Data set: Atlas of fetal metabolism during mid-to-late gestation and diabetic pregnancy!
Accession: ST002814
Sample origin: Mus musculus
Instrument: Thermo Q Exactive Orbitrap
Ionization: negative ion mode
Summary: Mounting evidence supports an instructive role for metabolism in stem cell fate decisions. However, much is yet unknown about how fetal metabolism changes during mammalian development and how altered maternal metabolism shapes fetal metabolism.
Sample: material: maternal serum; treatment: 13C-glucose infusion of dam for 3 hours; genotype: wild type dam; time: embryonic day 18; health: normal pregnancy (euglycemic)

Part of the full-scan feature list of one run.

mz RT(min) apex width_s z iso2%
203.0542 5.01 2.2e4 22 - -
596.1183 5.01 1.6e4 12 - -
216.0863 5.01 1.6e4 12 - -
429.1523 5.06 3.2e5 16 1 -
284.0611 5.06 2.6e5 16 1 21
407.1707 5.06 2.6e5 19 1 -
209.9675 5.06 1.1e5 16 - -
377.0462 5.06 1.0e5 16 - -
116.0488 5.06 8.1e4 25 - -
216.0976 5.06 7.9e4 19 - -
524.2488 5.06 6.8e4 16 - -
130.0494 5.06 5.6e4 37 - -
640.2395 5.06 4.9e4 16 - -
287.0711 5.06 4.8e4 16 - -
445.1259 5.06 4.5e4 19 - -
176.0007 5.06 4.4e4 22 - -
142.0645 5.06 4.0e4 28 - -
392.1245 5.06 3.7e4 25 - -
306.0429 5.06 3.6e4 13 - -
145.0602 5.06 3.0e4 34 - -
403.0424 5.06 2.9e4 12 - -
134.0265 5.06 2.3e4 16 - -
218.0447 5.06 2.2e4 28 - -
257.1020 5.06 2.2e4 15 - -
301.0579 5.06 2.1e4 13 - -
159.0911 5.06 2.0e4 15 - -
215.0547 5.06 2.0e4 19 - -
182.0112 5.06 2.0e4 22 - -
329.1225 5.06 1.6e4 34 - -
308.0562 5.06 1.6e4 22 - -
298.9552 5.11 3.5e5 13 - -
223.0721 5.11 3.2e5 28 - -
126.9034 5.11 3.1e5 31 - -
227.0856 5.11 1.6e5 28 - -
136.0387 5.11 1.0e5 31 - -
203.0498 5.11 1.0e5 25 - -
182.9711 5.11 9.7e4 160 - -
254.0142 5.11 9.6e4 19 - -
225.0787 5.11 9.3e4 25 - -
283.0771 5.11 8.7e4 16 - -
203.0910 5.11 8.6e4 25 - -
203.1146 5.11 8.3e4 28 - -
351.0618 5.11 7.9e4 13 - -
125.0044 5.11 6.7e4 28 - -
336.0783 5.11 6.5e4 25 - -
142.9904 5.11 5.9e4 19 - -
313.0698 5.11 5.9e4 15 - -
203.0892 5.11 5.6e4 25 - -
124.9945 5.11 5.3e4 21 - -
376.9322 5.11 4.7e4 12 - -
300.9517 5.11 4.0e4 15 - -
299.9544 5.11 3.9e4 12 - -
173.0804 5.11 3.5e4 56 - -
230.1021 5.11 3.1e4 19 - -
182.0556 5.11 2.8e4 15 - -
231.0860 5.11 1.9e4 31 - -
305.0687 5.11 1.7e4 16 - -
224.0754 5.16 2.9e5 28 - -
137.0339 5.16 1.4e5 34 - -
284.0141 5.16 1.3e5 28 - -
102.0181 5.16 6.3e4 40 - -
346.0797 5.16 4.7e4 15 - -
204.0786 5.16 4.5e4 28 - -
154.0493 5.16 3.5e4 37 - -
316.1151 5.16 3.3e4 22 - -
272.9711 5.16 2.2e4 12 - -
421.1098 5.22 3.0e5 18 1 23
425.1078 5.22 2.9e5 28 1 -
80.9727 5.22 1.4e5 12 - -
182.9350 5.22 1.4e5 37 - -
347.0166 5.22 1.3e5 21 - -
387.1158 5.22 1.0e5 15 - -
389.0838 5.22 8.3e4 25 - -
157.0601 5.22 6.5e4 31 - -
124.9525 5.22 6.5e4 34 - -
344.0735 5.22 6.4e4 18 - -
379.9907 5.22 5.8e4 53 - -
424.1201 5.22 5.1e4 15 1 -
602.1958 5.22 5.0e4 18 - -
125.9892 5.22 4.6e4 21 - -
636.1944 5.22 4.5e4 28 - -
124.9850 5.22 4.4e4 24 - -
447.0894 5.22 4.1e4 37 - -
190.0705 5.22 3.9e4 40 - -
367.1492 5.22 3.8e4 28 - -
94.9544 5.22 3.3e4 186 - -
478.1670 5.22 3.1e4 18 - -
203.1554 5.22 3.1e4 28 - -
443.0915 5.22 3.1e4 15 - -
403.1102 5.22 3.1e4 18 - -
262.0322 5.22 2.7e4 15 - -
621.2105 5.22 2.6e4 34 - -
180.0320 5.22 2.0e4 15 - -
199.1119 5.26 3.7e5 18 1 -
198.9639 5.26 3.3e5 18 1 -
259.1288 5.26 2.3e5 37 1 -
503.0540 5.26 1.4e5 25 1 -
182.8988 5.26 1.1e5 50 - -
441.0814 5.26 1.0e5 31 - -
437.0364 5.26 8.9e4 25 - -
398.9957 5.26 8.0e4 21 - -
337.0794 5.26 7.9e4 21 - -
226.0552 5.26 7.5e4 34 - -
399.1082 5.26 6.9e4 18 - -
459.1729 5.26 6.3e4 21 - -
511.0394 5.26 5.8e4 25 - -
547.0609 5.26 4.7e4 18 - -
203.0069 5.26 4.4e4 22 - -
389.0474 5.26 4.3e4 15 - -
416.1422 5.26 4.1e4 12 - -
224.0365 5.26 3.4e4 34 - -
637.0802 5.26 3.3e4 15 - -
95.0041 5.26 3.1e4 31 - -
277.0137 5.26 3.1e4 37 - -
514.0966 5.26 3.0e4 43 - -
403.0128 5.26 2.9e4 21 - -
94.9913 5.26 2.7e4 40 - -
510.0429 5.26 2.7e4 15 - -
121.0490 5.26 2.5e4 25 - -
367.0355 5.26 2.4e4 28 - -
589.0167 5.26 2.4e4 15 - -
202.1183 5.26 2.3e4 18 - -
113.0591 5.26 1.9e4 21 - -
75.0072 5.32 2.9e5 47 - -
621.1067 5.32 2.6e5 21 1 -
187.0596 5.32 1.4e5 34 - -
225.0327 5.32 1.3e5 37 - -
477.0577 5.32 1.1e5 18 - -
406.0704 5.32 1.1e5 21 - -
643.0887 5.32 8.4e4 25 - -
293.1131 5.32 7.7e4 25 - -
629.0927 5.32 5.9e4 25 - -
297.0133 5.32 5.3e4 37 - -
78.9570 5.32 5.2e4 37 - -
581.0309 5.32 5.1e4 25 - -
125.0058 5.32 4.8e4 37 - -
298.9621 5.32 4.5e4 15 - -
163.1143 5.32 4.3e4 28 - -
607.1112 5.32 4.1e4 15 - -
437.1673 5.32 4.0e4 37 - -
163.0839 5.32 3.9e4 21 - -
425.0775 5.32 3.7e4 18 - -
167.0335 5.32 3.7e4 34 - -
203.0292 5.32 3.7e4 12 - -
99.0065 5.32 3.6e4 37 - -
647.1334 5.32 3.3e4 25 - -
502.0577 5.32 3.1e4 25 - -
422.1416 5.32 3.0e4 31 - -
427.1297 5.32 2.9e4 15 - -
99.7706 5.32 2.5e4 15 - -
210.0792 5.32 2.1e4 75 - -
152.0700 5.32 1.9e4 79 - -
199.0286 5.37 3.1e5 31 - -
199.0458 5.37 2.4e5 25 - -
317.0168 5.37 1.6e5 18 - -
610.1673 5.37 1.1e5 25 - -
242.0770 5.37 1.0e5 31 - -
429.0480 5.37 8.3e4 28 - -
199.0211 5.37 7.7e4 28 - -
115.0020 5.37 7.4e4 21 - -
633.1735 5.37 4.3e4 100 - -
94.9889 5.37 3.3e4 186 - -
832.1939 5.37 2.9e4 15 - -
843.1322 5.37 2.5e4 15 - -
105.0541 5.37 2.4e4 126 - -
659.0625 5.37 2.2e4 15 - -
428.0519 5.37 2.1e4 18 - -
197.0803 5.37 1.8e4 25 - -
199.1088 5.42 3.1e5 28 - -
146.0805 5.42 1.5e5 34 - -
182.9909 5.42 1.4e5 34 - -
420.1258 5.42 1.2e5 47 - -
265.0084 5.42 1.1e5 44 - -
371.0903 5.42 8.3e4 24 - -
632.1473 5.42 7.0e4 31 - -
385.0864 5.42 5.4e4 28 - -
163.0816 5.42 5.3e4 18 - -
199.0139 5.42 5.0e4 28 - -
184.9888 5.42 4.0e4 116 - -
116.0652 5.42 4.0e4 9 - -
191.0108 5.42 3.5e4 21 - -
327.1285 5.42 3.5e4 25 - -
89.0411 5.42 2.8e4 141 - -
381.9878 5.42 2.7e4 47 - -
370.0939 5.42 2.6e4 21 - -
200.0017 5.42 2.4e4 103 - -
459.0185 5.42 2.1e4 25 - -
261.1485 5.42 1.9e4 60 - -
383.0450 5.47 2.1e5 21 1 -
373.1000 5.47 1.2e5 21 1 -
116.0831 5.47 1.1e5 25 - -
369.0591 5.47 9.9e4 28 - -
302.0137 5.47 9.8e4 44 - -
116.1025 5.47 9.2e4 12 - -
399.0488 5.47 8.9e4 21 - -
443.0446 5.47 8.5e4 34 - -
191.0464 5.47 7.7e4 15 - -
199.0514 5.47 7.2e4 40 - -
363.0725 5.47 7.1e4 21 - -
191.0872 5.47 6.5e4 37 - -
236.9921 5.47 6.5e4 37 - -
129.0334 5.47 4.4e4 31 - -
166.0211 5.47 3.8e4 122 - -
603.0127 5.47 3.7e4 28 - -
111.0071 5.47 3.3e4 75 - -
413.0447 5.47 3.3e4 25 - -
102.0366 5.47 2.9e4 239 - -
213.0479 5.47 2.7e4 18 - -
206.0654 5.47 2.6e4 40 - -
374.1472 5.47 2.5e4 34 - -
192.0319 5.47 2.3e4 46 - -
261.0047 5.47 1.9e4 21 - -
253.0851 5.47 1.8e4 79 - -
186.9642 5.47 1.8e4 31 - -
171.0647 5.52 2.4e5 40 1 -
182.8964 5.52 1.4e5 77 - -
293.9959 5.52 1.3e5 38 - -
194.0285 5.52 1.2e5 37 - -
116.0367 5.52 1.1e5 15 - -
199.0743 5.52 9.5e4 28 - -
99.0070 5.52 8.0e4 34 - -
199.0544 5.52 7.9e4 37 - -
185.0414 5.52 6.8e4 37 - -
388.0796 5.52 6.6e4 40 - -
116.0744 5.52 6.4e4 22 - -
261.0110 5.52 6.2e4 43 - -
465.0868 5.52 5.0e4 21 - -
451.0906 5.52 5.0e4 21 - -
116.0736 5.52 4.8e4 28 - -
182.9960 5.52 4.3e4 122 - -
197.0383 5.52 3.8e4 34 - -
221.0803 5.52 3.7e4 31 - -
182.9431 5.52 3.1e4 31 - -
199.0961 5.52 3.0e4 112 - -
163.1162 5.52 2.9e4 28 - -
324.9919 5.52 2.5e4 37 - -
378.0613 5.52 2.3e4 47 - -
173.0552 5.57 3.7e5 31 1 -
380.9871 5.57 2.0e5 53 - -
199.0461 5.57 1.8e5 25 - -
182.9361 5.57 1.5e5 37 - -
450.9781 5.57 1.2e5 53 - -
187.0959 5.57 9.9e4 28 - -
96.9758 5.57 9.7e4 229 - -
190.9898 5.57 7.2e4 34 - -
435.0873 5.57 6.3e4 25 - -
191.0492 5.57 5.3e4 16 - -
163.0364 5.57 4.4e4 31 - -
265.0431 5.57 4.3e4 38 - -
129.0016 5.57 3.8e4 28 - -
353.0396 5.57 3.1e4 12 - -
318.9949 5.57 3.0e4 50 - -
286.9903 5.57 2.9e4 34 - -
117.0671 5.57 2.8e4 19 - -
125.0339 5.57 2.7e4 41 - -
402.9688 5.57 2.6e4 28 - -
345.0107 5.57 2.6e4 47 - -
127.0748 5.57 2.6e4 53 - -
454.1479 5.57 2.4e4 28 - -
421.1288 5.57 2.4e4 31 - -
390.9796 5.57 2.4e4 32 - -
224.0815 5.57 2.4e4 82 - -
81.0442 5.57 2.2e4 16 - -
144.0649 5.57 2.2e4 66 - -
375.0212 5.57 2.1e4 15 - -
129.0127 5.57 2.1e4 25 - -
280.1389 5.57 2.1e4 21 - -
85.0028 5.57 1.9e4 60 - -
155.1062 5.57 1.6e4 128 - -
267.0338 5.57 1.6e4 22 - -
152.9941 5.62 2.9e5 28 - -
372.9691 5.62 2.7e5 31 1 -
128.0701 5.62 1.0e5 25 - -
433.1210 5.62 9.7e4 25 1 -
371.9728 5.62 6.8e4 34 - -
306.0568 5.62 6.0e4 22 - -
116.0667 5.62 5.1e4 16 - -
379.0993 5.62 4.3e4 47 - -
182.9480 5.62 3.8e4 43 - -
137.0259 5.62 3.7e4 236 - -
326.9823 5.62 3.1e4 31 - -
432.1048 5.62 2.7e4 22 - -
359.0753 5.62 2.0e4 19 - -
213.0004 5.62 1.9e4 29 - -
469.0423 5.62 1.7e4 15 - -
148.0317 5.62 1.6e4 51 - -
116.1037 5.67 6.9e4 22 - -
235.9524 5.67 5.8e4 41 - -
116.0658 5.67 5.7e4 28 - -
233.0767 5.67 5.0e4 25 - -
223.0267 5.67 3.5e4 37 - -
296.0722 5.67 2.7e4 19 - -
237.0428 5.67 2.7e4 22 - -
364.9834 5.67 2.6e4 35 - -
480.1381 5.67 2.3e4 25 - -
239.5656 5.67 2.1e4 16 - -
326.9596 5.67 2.1e4 19 - -
171.0398 5.67 1.7e4 45 - -
450.9459 5.67 1.7e4 22 - -
253.2162 5.67 1.5e4 60 - -
182.9874 5.73 1.2e5 25 - -
182.9541 5.73 9.5e4 97 - -
632.1706 5.73 8.8e4 119 - -
165.0752 5.73 5.9e4 32 - -
293.0623 5.73 3.9e4 41 - -
453.1361 5.73 3.7e4 19 - -
184.8948 5.73 3.3e4 26 - -
192.0865 5.73 3.1e4 19 - -
143.0446 5.73 2.4e4 29 - -
377.1404 5.73 1.8e4 54 - -
168.0763 5.78 1.8e5 25 - -
122.9741 5.78 9.2e4 69 - -
115.0020 5.78 8.1e4 26 - -
140.9846 5.78 5.3e4 78 - -
253.0917 5.78 4.9e4 22 - -
304.0097 5.78 3.6e4 82 - -
784.1469 5.78 3.1e4 25 - -
95.0034 5.78 2.9e4 157 - -
116.0159 5.78 2.7e4 38 - -
134.9714 5.78 2.6e4 54 - -
174.9531 5.78 2.0e4 48 - -
209.0893 5.78 1.8e4 22 - -
108.0278 5.78 1.7e4 22 - -
138.9399 5.78 1.5e4 26 - -
187.1073 5.84 2.0e5 29 1 -
184.9664 5.84 5.8e4 32 - -
217.1067 5.84 4.0e4 56 - -
94.9689 5.84 3.7e4 179 - -
114.0413 5.84 2.9e4 19 - -
267.1075 5.84 2.9e4 26 - -
114.0866 5.84 2.3e4 19 - -
197.9562 5.84 2.2e4 60 - -
116.9269 5.84 2.1e4 41 - -
179.0336 5.84 2.0e4 29 - -
259.9196 5.84 1.5e4 48 - -
302.0537 5.84 1.5e4 16 - -
112.0388 5.84 1.5e4 26 - -
105.0177 5.89 2.3e5 29 - -
249.0063 5.89 9.5e4 32 - -
336.8970 5.89 6.2e4 57 1 -
331.0898 5.89 5.3e4 16 - -
353.0715 5.89 4.1e4 16 - -
154.9456 5.89 3.5e4 57 - -
424.0736 5.89 3.0e4 13 - -
406.9003 5.89 2.8e4 51 - -
308.0763 5.89 2.7e4 32 - -
94.9820 5.89 1.8e4 60 - -
342.0412 5.89 1.5e4 22 - -
113.0592 5.89 1.5e4 39 - -
402.0917 5.94 1.3e5 16 - -
182.9327 5.94 7.6e4 16 - -
184.0599 5.94 6.7e4 206 - -
160.0058 5.94 5.5e4 48 - -
178.0163 5.94 4.4e4 47 - -
114.0673 5.94 2.7e4 26 - -
212.0220 5.94 2.6e4 22 - -
229.0704 5.94 2.6e4 98 - -
114.0221 5.94 2.6e4 16 - -
94.9910 5.94 2.4e4 16 - -
308.0562 5.94 2.2e4 60 - -
335.9007 5.94 1.8e4 48 - -
155.0004 5.94 1.6e4 19 - -
166.0602 5.94 1.5e4 32 - -
110.0231 5.94 1.5e4 54 - -
158.0807 5.94 1.3e4 39 - -
391.1529 5.99 3.4e5 22 1 -
383.1209 5.99 3.1e5 19 1 -
151.0595 5.99 1.8e5 25 1 -
242.0399 5.99 1.0e5 25 - -
334.1006 5.99 6.4e4 19 - -
413.1346 5.99 6.3e4 25 - -
399.0945 5.99 5.3e4 19 - -
153.0263 5.99 5.3e4 29 - -
218.0211 5.99 4.7e4 29 - -
342.1325 5.99 3.7e4 32 - -
114.0181 5.99 3.6e4 39 - -
594.2079 5.99 3.6e4 16 - -
180.0909 5.99 3.5e4 26 - -
344.1335 5.99 2.6e4 19 - -
300.0243 5.99 2.3e4 22 - -
308.0118 5.99 2.2e4 29 - -
351.9818 5.99 2.2e4 22 - -
333.0108 5.99 2.0e4 13 - -
320.0884 5.99 1.8e4 16 - -
247.0812 5.99 1.7e4 35 - -
178.0531 5.99 1.7e4 22 - -
461.9750 5.99 1.5e4 19 - -
145.0603 5.99 1.5e4 22 - -
181.0619 5.99 1.4e4 25 - -
354.0303 6.05 2.0e5 25 1 -
277.0852 6.05 1.8e5 26 1 -
300.0381 6.05 8.3e4 79 - -
312.1189 6.05 7.9e4 22 - -
305.0100 6.05 7.7e4 25 - -
324.0710 6.05 7.6e4 29 1 -
405.1024 6.05 5.8e4 16 - -
215.0912 6.05 3.7e4 51 - -
251.0662 6.05 3.4e4 22 - -
174.0759 6.05 2.2e4 35 - -
411.0879 6.05 2.1e4 35 - -
